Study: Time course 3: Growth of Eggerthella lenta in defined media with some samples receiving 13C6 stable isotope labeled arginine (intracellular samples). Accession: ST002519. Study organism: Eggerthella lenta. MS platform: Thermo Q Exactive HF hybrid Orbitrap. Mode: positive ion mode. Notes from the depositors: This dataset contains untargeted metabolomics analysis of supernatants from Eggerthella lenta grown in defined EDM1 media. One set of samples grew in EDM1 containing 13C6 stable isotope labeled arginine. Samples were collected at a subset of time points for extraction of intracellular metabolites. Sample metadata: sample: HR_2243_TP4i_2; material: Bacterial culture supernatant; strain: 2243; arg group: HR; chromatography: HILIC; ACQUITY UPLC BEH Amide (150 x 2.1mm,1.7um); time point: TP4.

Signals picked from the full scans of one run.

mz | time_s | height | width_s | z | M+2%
99.0138 | 252 | 6.0e4 | 5 | - | -
106.0499 | 252 | 5.4e4 | 14 | - | -
73.0843 | 252 | 5.4e4 | 9 | - | -
398.7550 | 252 | 4.5e4 | 8 | - | -
198.1769 | 253 | 2.9e5 | 41 | - | -
175.8794 | 253 | 2.1e5 | 8 | - | -
177.8771 | 253 | 2.1e5 | 8 | - | -
362.8364 | 253 | 1.6e5 | 9 | - | -
170.0965 | 253 | 1.0e5 | 278 | - | -
115.9642 | 253 | 9.7e4 | 39 | - | -
118.9675 | 253 | 8.2e4 | 49 | - | -
214.0606 | 253 | 7.6e4 | 18 | - | -
194.1181 | 253 | 6.5e4 | 45 | - | -
214.9099 | 253 | 5.4e4 | 9 | - | -
159.1211 | 253 | 2.2e5 | 244 | - | -
364.8345 | 253 | 1.6e5 | 10 | - | -
323.8081 | 253 | 9.1e4 | 8 | - | -
259.9306 | 253 | 7.8e4 | 8 | - | -
196.2193 | 253 | 7.5e4 | 39 | - | -
257.9329 | 253 | 7.4e4 | 8 | - | -
144.9887 | 253 | 6.7e4 | 8 | - | -
60.0576 | 253 | 4.7e4 | 14 | - | -
215.1046 | 254 | 1.1e5 | 12 | - | -
196.1559 | 254 | 1.0e5 | 9 | - | -
198.1952 | 254 | 8.6e4 | 11 | - | -
213.2075 | 254 | 7.7e4 | 17 | - | -
214.9774 | 254 | 7.5e4 | 18 | - | -
218.1538 | 254 | 7.0e4 | 67 | - | -
214.2048 | 254 | 5.0e4 | 21 | - | -
99.9692 | 254 | 4.6e4 | 9 | - | -
112.9560 | 254 | 1.5e5 | 33 | - | -
96.9610 | 254 | 1.2e5 | 7 | - | -
321.8101 | 254 | 9.0e4 | 8 | - | -
333.2011 | 254 | 6.6e4 | 27 | - | -
72.0810 | 256 | 6.8e5 | 7 | - | -
220.1703 | 256 | 6.2e4 | 36 | - | -
130.0864 | 256 | 6.0e5 | 10 | - | -
176.1284 | 256 | 7.2e4 | 11 | - | -
69.0449 | 256 | 5.7e4 | 12 | - | -
182.9393 | 256 | 5.5e4 | 18 | - | -
